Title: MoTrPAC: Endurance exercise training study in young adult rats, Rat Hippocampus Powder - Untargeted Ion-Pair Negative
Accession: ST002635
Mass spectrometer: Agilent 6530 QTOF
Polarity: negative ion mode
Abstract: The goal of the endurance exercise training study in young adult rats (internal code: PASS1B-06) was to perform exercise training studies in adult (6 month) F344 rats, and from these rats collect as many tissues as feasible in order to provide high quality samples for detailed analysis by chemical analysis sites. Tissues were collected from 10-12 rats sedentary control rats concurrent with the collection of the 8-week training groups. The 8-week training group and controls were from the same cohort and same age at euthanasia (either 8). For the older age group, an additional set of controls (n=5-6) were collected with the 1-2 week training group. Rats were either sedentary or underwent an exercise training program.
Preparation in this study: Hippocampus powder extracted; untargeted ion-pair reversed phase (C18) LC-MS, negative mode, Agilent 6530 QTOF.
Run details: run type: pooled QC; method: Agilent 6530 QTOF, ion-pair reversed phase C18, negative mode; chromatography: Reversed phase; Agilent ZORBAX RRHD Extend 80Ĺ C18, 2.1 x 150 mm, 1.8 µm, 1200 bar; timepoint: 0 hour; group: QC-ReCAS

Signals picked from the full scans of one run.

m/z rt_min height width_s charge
1154.062 14.07 1.1e3 9 -
1118.070 14.07 1.1e3 8 -
1015.044 14.07 1.1e3 12 -
1044.064 14.07 9.7e2 10 -
802.062 14.07 9.4e2 6 -
1010.036 14.07 9.3e2 10 -
933.032 14.07 8.9e2 12 -
775.021 14.07 8.5e2 6 -
1157.054 14.09 2.1e3 22 -
1189.054 14.09 1.8e3 11 -
1133.056 14.09 1.5e3 19 -
1031.044 14.09 1.5e3 11 -
1063.053 14.09 1.4e3 16 -
1126.053 14.09 1.4e3 7 -
1078.067 14.09 1.2e3 7 -
927.032 14.09 1.1e3 13 -
1140.056 14.09 1.1e3 11 -
1021.055 14.09 1.1e3 18 -
974.050 14.09 1.0e3 7 -
595.996 14.09 1.0e3 27 -
1006.039 14.09 9.2e2 5 -
950.054 14.09 8.7e2 9 -
1115.048 14.11 2.0e3 18 -
1143.050 14.11 1.8e3 28 -
496.313 14.11 1.6e3 18 -
1096.062 14.11 1.6e3 10 -
971.045 14.11 1.4e3 17 -
975.037 14.11 1.3e3 23 -
1188.070 14.11 1.3e3 9 -
991.032 14.11 1.2e3 26 -
1046.066 14.11 1.1e3 9 -
1056.056 14.11 1.0e3 6 -
986.050 14.11 9.4e2 5 -
1146.065 14.11 9.0e2 8 -
1159.055 14.12 1.8e3 29 -
1061.041 14.12 1.8e3 28 -
1150.067 14.12 1.8e3 16 -
1041.043 14.12 1.6e3 22 -
1099.053 14.12 1.5e3 27 -
1077.044 14.12 1.3e3 22 -
1084.065 14.12 1.3e3 6 -
1152.049 14.12 1.3e3 12 -
939.033 14.12 1.2e3 13 -
1052.054 14.12 1.2e3 18 -
498.294 14.12 1.1e3 27 -
486.256 14.12 1.1e3 21 -
551.029 14.12 9.0e2 11 -
1021.028 14.14 1.2e3 17 -
917.020 14.14 9.0e2 9 -
1163.056 14.15 1.9e3 19 -
1167.057 14.15 1.8e3 20 -
1155.053 14.15 1.8e3 17 -
1033.039 14.15 1.7e3 9 1
1014.042 14.15 1.7e3 8 -
1183.049 14.15 1.6e3 27 -
1045.039 14.15 1.6e3 14 -
1105.055 14.15 1.6e3 17 -
1085.048 14.15 1.6e3 27 -
1075.048 14.15 1.5e3 10 -
1026.052 14.15 1.5e3 10 -
1057.044 14.15 1.5e3 31 1
1074.072 14.15 1.4e3 7 -
1037.045 14.15 1.4e3 25 -
998.048 14.15 1.2e3 14 -
965.040 14.15 1.1e3 28 -
952.043 14.15 1.1e3 9 -
964.043 14.15 1.0e3 10 -
959.029 14.15 1.0e3 9 -
512.306 14.15 9.9e2 23 -
979.041 14.15 9.5e2 20 -
934.052 14.15 9.3e2 18 -
390.312 14.15 9.1e2 11 -
988.046 14.15 8.7e2 6 -
953.045 14.19 2.6e3 75 -
1123.030 14.19 2.4e3 20 -
1101.046 14.19 2.2e3 7 -
1117.048 14.19 2.0e3 27 -
1171.050 14.19 1.8e3 20 -
1129.051 14.19 1.8e3 25 1
472.258 14.19 1.8e3 35 -
1088.059 14.19 1.7e3 7 -
1127.055 14.19 1.7e3 24 -
1110.056 14.19 1.7e3 18 -
1017.044 14.19 1.6e3 20 1
1122.062 14.19 1.3e3 16 -
955.037 14.19 1.1e3 26 -
910.033 14.19 9.4e2 17 -
989.028 14.19 9.1e2 9 -
556.980 14.19 8.4e2 17 -
1139.051 14.20 1.9e3 8 -
1187.059 14.20 1.9e3 23 -
1179.053 14.20 1.8e3 23 1
985.024 14.20 1.8e3 8 -
1100.045 14.20 1.7e3 9 -
1043.045 14.20 1.7e3 26 1
1078.057 14.20 1.6e3 10 -
1189.046 14.20 1.5e3 7 -
1080.047 14.20 1.5e3 8 -
1002.046 14.20 1.4e3 8 -
990.045 14.20 1.4e3 22 -
977.033 14.20 1.3e3 5 -
942.040 14.20 9.9e2 8 -
949.032 14.20 9.8e2 5 -
902.042 14.20 9.7e2 11 -
834.039 14.20 8.8e2 9 -
1113.049 14.22 2.3e3 22 -
1147.050 14.22 2.0e3 21 -
1095.054 14.22 2.0e3 21 -
1184.069 14.22 1.6e3 20 -
1069.046 14.22 1.6e3 8 -
1094.054 14.22 1.6e3 17 -
1036.051 14.22 1.5e3 8 -
554.304 14.22 1.4e3 5 -
1015.035 14.22 1.4e3 13 -
1152.065 14.22 1.3e3 17 -
947.026 14.22 1.2e3 15 -
993.035 14.22 1.1e3 10 -
896.999 14.22 1.1e3 9 -
999.042 14.22 1.1e3 15 -
485.279 14.22 1.0e3 14 -
554.006 14.22 1.0e3 19 -
940.038 14.22 9.7e2 13 -
860.031 14.22 9.1e2 7 -
528.474 14.22 8.9e2 7 -
468.284 14.24 2.2e3 22 1
1106.054 14.24 2.0e3 15 -
1145.054 14.24 2.0e3 27 -
1172.057 14.24 2.0e3 12 -
1193.057 14.24 1.9e3 27 -
1141.048 14.24 1.9e3 9 1
1164.067 14.24 1.8e3 16 -
1196.065 14.24 1.8e3 19 -
1089.038 14.24 1.8e3 14 -
1054.056 14.24 1.7e3 15 -
1197.049 14.24 1.7e3 21 -
1109.043 14.24 1.7e3 26 -
1083.043 14.24 1.5e3 31 -
1162.066 14.24 1.5e3 18 -
1051.033 14.24 1.5e3 7 -
967.031 14.24 1.5e3 10 -
1092.065 14.24 1.3e3 15 -
1035.041 14.24 1.3e3 16 -
925.025 14.24 1.3e3 17 -
1046.051 14.24 1.2e3 10 -
968.051 14.24 1.2e3 18 -
1000.051 14.24 1.2e3 8 -
481.301 14.24 1.1e3 16 -
946.035 14.24 1.1e3 11 -
415.352 14.24 1.1e3 12 -
933.011 14.24 1.0e3 12 -
574.302 14.24 9.8e2 10 -
918.042 14.24 8.8e2 8 -
1038.028 14.27 2.4e3 31 -
1169.050 14.27 2.0e3 19 -
1185.052 14.27 2.0e3 16 -
1050.055 14.27 1.9e3 8 -
1191.049 14.27 1.8e3 17 -
1112.053 14.27 1.8e3 17 -
1119.053 14.27 1.8e3 23 -
1059.045 14.27 1.7e3 24 -
1076.051 14.27 1.6e3 17 -
1088.050 14.27 1.6e3 9 -
1030.039 14.27 1.6e3 6 -
1098.058 14.27 1.6e3 8 -
1093.048 14.27 1.5e3 29 -
1116.057 14.27 1.5e3 11 -
542.315 14.27 1.4e3 7 -
1032.058 14.27 1.4e3 29 -
970.044 14.27 1.3e3 9 -
1070.049 14.27 1.3e3 8 -
1001.033 14.27 1.2e3 20 -
986.039 14.27 1.1e3 10 -
920.040 14.27 1.1e3 16 -
1094.025 14.29 2.3e3 11 -
1173.013 14.29 2.0e3 19 -
996.003 14.29 2.0e3 19 -
1169.003 14.29 1.8e3 14 -
1013.029 14.29 1.8e3 9 -
1145.006 14.29 1.8e3 8 -
656.811 14.30 3.6e3 19 -
130.941 14.30 3.2e3 19 -
401.886 14.30 2.6e3 17 -
1181.012 14.30 2.3e3 17 -
486.861 14.30 2.1e3 6 -
1131.011 14.30 2.0e3 16 -
1130.028 14.30 2.0e3 26 -
1165.014 14.30 2.0e3 14 -
1186.033 14.30 2.0e3 29 -
1114.051 14.30 1.9e3 7 -
1070.020 14.30 1.8e3 23 -
1171.007 14.30 1.8e3 19 -
1111.010 14.30 1.7e3 21 -
1149.015 14.30 1.7e3 17 -
1107.011 14.30 1.7e3 9 -
988.009 14.30 1.6e3 17 -
1059.003 14.30 1.6e3 18 -
1075.014 14.30 1.6e3 9 -
999.005 14.30 1.5e3 14 -
1197.016 14.30 1.5e3 18 -
1017.009 14.30 1.4e3 11 1
